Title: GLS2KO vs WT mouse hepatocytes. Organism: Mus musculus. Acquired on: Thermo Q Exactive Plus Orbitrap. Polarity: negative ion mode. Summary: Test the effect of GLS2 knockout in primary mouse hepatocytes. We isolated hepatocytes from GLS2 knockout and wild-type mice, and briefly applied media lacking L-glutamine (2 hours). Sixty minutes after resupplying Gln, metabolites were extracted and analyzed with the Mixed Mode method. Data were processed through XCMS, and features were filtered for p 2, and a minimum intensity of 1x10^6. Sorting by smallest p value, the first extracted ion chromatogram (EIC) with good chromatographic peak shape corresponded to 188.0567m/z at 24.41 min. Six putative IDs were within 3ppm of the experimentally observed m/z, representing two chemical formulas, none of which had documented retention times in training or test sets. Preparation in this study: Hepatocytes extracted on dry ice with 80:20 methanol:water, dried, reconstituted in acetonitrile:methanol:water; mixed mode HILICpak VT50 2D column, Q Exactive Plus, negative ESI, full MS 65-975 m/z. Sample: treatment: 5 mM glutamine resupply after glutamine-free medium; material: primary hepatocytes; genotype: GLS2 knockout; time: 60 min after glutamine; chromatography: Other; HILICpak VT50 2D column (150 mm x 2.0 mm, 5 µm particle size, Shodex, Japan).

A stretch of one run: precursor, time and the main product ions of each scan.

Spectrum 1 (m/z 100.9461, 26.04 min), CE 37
84.9513	4
100.9462	100

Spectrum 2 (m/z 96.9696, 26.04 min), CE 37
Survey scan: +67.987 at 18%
78.9591	100
96.9694	6

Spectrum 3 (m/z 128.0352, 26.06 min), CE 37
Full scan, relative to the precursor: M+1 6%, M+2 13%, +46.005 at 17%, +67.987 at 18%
61.0548	8
71.0464	9
79.4715	9
80.7112	9
128.0356	100

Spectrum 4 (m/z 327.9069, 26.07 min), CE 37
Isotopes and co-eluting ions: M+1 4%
126.9050	100

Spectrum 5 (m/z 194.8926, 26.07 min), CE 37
126.9051	100
194.8931	4

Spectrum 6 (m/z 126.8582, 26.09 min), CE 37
126.9050	100

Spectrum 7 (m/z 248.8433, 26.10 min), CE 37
98.9490	100
126.9050	9
248.8433	21

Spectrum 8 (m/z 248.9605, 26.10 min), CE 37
98.9490	100
126.9051	10

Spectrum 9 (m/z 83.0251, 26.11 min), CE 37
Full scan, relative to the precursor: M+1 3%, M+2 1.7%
61.3383	2
61.9386	2
62.3316	3
72.8128	3
80.1558	2
83.0251	100

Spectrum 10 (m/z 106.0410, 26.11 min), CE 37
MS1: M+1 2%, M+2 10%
51.4477	4
65.0145	29
67.7020	5
73.0416	7
106.0411	100

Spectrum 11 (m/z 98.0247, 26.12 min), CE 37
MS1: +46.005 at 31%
64.5945	64
70.9757	66
77.9751	100
81.2118	70
98.0247	91

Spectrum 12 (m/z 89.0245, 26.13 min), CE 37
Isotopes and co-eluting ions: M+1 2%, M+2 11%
55.2756	5
59.6926	5
62.7805	6
71.0140	6
72.5741	9
89.0244	100

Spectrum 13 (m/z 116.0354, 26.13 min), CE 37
53.3736	9
55.3634	11
70.5712	78
89.0145	100
94.8732	10

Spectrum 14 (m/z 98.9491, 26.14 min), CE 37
82.9541	4
98.9490	100

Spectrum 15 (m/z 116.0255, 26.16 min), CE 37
89.0143	88
96.4619	6
106.7666	6
116.0253	100

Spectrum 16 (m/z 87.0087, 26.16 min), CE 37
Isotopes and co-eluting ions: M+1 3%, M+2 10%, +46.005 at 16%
56.0848	96
60.2161	88
64.0915	100

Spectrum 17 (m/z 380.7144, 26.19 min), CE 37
126.9050	100
380.7140	11

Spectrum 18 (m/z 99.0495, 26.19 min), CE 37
82.9542	100
99.0471	15

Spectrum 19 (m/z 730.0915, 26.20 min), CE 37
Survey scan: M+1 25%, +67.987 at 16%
78.9591	100
90.8761	6
96.9696	13
121.1010	5
134.0472	11
294.9403	6
312.9506	14
429.9937	6
448.0039	38
490.0135	7
562.0367	45
619.3688	7

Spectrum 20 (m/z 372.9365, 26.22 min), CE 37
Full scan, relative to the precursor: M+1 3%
71.2842	21
126.9050	100

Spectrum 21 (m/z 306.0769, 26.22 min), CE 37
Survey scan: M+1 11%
62.1377	19
62.1410	22
72.7794	27
81.4828	19
100.7552	20
102.8555	18
132.2950	19
143.0464	100
161.3951	24
186.6195	20
306.0805	28

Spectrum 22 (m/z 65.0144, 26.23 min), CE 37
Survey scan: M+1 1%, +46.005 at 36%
64.0067	9
65.0145	100

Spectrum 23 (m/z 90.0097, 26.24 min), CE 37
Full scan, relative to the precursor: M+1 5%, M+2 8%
65.2737	17
85.4163	16
90.0097	100

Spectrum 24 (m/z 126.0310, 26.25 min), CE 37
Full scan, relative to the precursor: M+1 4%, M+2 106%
62.0848	14
62.4198	14
63.6452	17
68.1566	16
72.7578	17
82.9896	16
94.7289	17
94.7349	14
126.0313	100

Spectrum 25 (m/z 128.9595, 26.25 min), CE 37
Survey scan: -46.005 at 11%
59.7327	92
61.1029	88
113.1327	100
119.6228	91
126.9590	96

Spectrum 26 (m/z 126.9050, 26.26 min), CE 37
126.9051	100

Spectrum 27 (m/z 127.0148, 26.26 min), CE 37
126.9051	100
127.0479	1

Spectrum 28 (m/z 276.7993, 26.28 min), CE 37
126.9051	100
276.7995	78

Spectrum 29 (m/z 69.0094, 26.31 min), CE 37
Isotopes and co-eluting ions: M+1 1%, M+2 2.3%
57.6229	3
60.3692	3
69.0095	100

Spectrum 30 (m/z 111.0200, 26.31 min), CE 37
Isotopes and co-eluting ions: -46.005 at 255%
51.3895	84
54.9237	79
60.0556	100
65.6745	91
82.8292	88
111.0204	96
